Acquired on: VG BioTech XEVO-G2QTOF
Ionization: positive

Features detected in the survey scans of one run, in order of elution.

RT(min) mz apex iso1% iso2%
4.43 340.077 4.3e2 - -
4.43 171.992 2.6e2 - -
4.43 199.992 2.6e2 - -
4.43 141.959 4.7e2 - -
4.44 648.139 2.9e2 - -
4.45 156.964 2.9e2 - -
4.45 114.038 2.8e2 - -
4.45 128.953 3.5e2 - -
4.45 231.046 2.8e2 - -
4.45 469.180 4.8e2 32 -
4.45 236.168 3.1e2 - -
4.45 191.034 2.8e2 - -
4.46 113.963 2.9e2 - -
4.46 199.988 2.6e2 - -
4.46 559.205 5.8e2 28 -
4.46 209.157 4.6e2 - -
4.46 133.100 4.5e2 - -
4.47 133.102 5.4e2 - -
4.47 371.202 2.7e2 - -
4.47 112.018 4.4e2 - -
4.47 317.052 4.2e2 - -
4.47 648.116 3.1e2 - -
4.47 469.174 2.9e2 - -
4.47 169.978 2.6e2 - -
4.47 209.153 6.2e2 - -
4.47 217.106 2.9e2 - -
4.47 648.126 2.8e2 - -
4.48 130.969 5.6e2 - -
4.48 597.154 3.6e2 - -
4.48 217.110 2.8e2 - -
4.49 112.020 3.4e2 - -
4.49 279.097 2.7e2 - -
4.50 237.121 4.5e2 - -
4.50 158.000 3.5e2 - -
4.50 231.050 3.7e2 - -
4.51 191.142 4.4e2 - -
4.51 236.168 2.7e2 - -
4.51 169.979 2.9e2 - -
4.51 209.152 4.7e2 - -
4.53 472.153 3.2e2 - -
4.53 469.180 3.4e2 - -
4.53 199.989 3.4e2 - -
4.54 171.991 2.9e2 - -
4.54 472.161 4.1e2 - -
4.54 236.168 3.1e2 - -
4.55 647.132 3.5e2 - -
4.55 176.110 4.3e2 - -
4.55 128.948 3.4e2 - -
4.55 156.966 2.8e2 - -
4.56 154.991 4.6e2 - -
4.56 141.960 3.2e2 - -
4.56 159.966 3.3e2 - -
4.56 409.182 3.0e2 - -
4.56 425.154 2.6e2 - -
4.57 207.138 4.1e2 - -
4.58 165.129 3.4e2 - -
4.58 159.962 2.6e2 - -
4.60 207.064 5.3e2 - -
4.60 797.327 2.8e2 56 -
4.60 182.989 2.6e2 - -
4.61 209.152 5.3e2 - -
4.61 128.950 3.2e2 - -
4.61 171.992 3.3e2 - -
4.62 231.051 2.9e2 - -
4.62 127.039 2.8e2 - -
4.62 154.988 2.7e2 - -
4.62 335.062 3.9e2 - -
4.62 199.990 2.7e2 - -
4.62 133.103 5.1e2 - -
4.62 797.309 2.9e2 - -
4.63 182.985 4.4e2 - -
4.63 388.164 3.0e2 - -
4.63 647.124 5.2e2 - -
4.63 409.086 3.6e2 - -
4.63 207.067 4.1e2 - -
4.63 133.100 4.4e2 - -
4.63 169.976 2.8e2 - -
4.64 112.017 4.3e2 - -
4.64 199.985 3.0e2 - -
4.65 237.111 4.1e2 - -
4.65 409.166 2.6e2 - -
4.65 158.004 3.9e2 - -
4.65 171.992 3.4e2 - -
4.65 141.958 3.4e2 - -
4.65 133.104 2.9e2 - -
4.65 425.113 2.8e2 - -
4.66 156.965 2.8e2 - -
4.66 335.059 3.2e2 - -
4.66 113.965 2.6e2 - -
4.66 502.170 4.4e2 - -
4.66 128.951 4.1e2 - -
4.67 141.956 4.0e2 - -
4.67 336.144 2.8e2 - -
4.67 647.125 4.9e2 - -
4.67 154.992 3.0e2 - -
4.68 465.091 2.7e2 - -
4.68 207.065 6.2e2 - -
4.68 171.992 3.2e2 - -
4.68 336.138 2.6e2 - -
4.68 182.984 3.4e2 - -
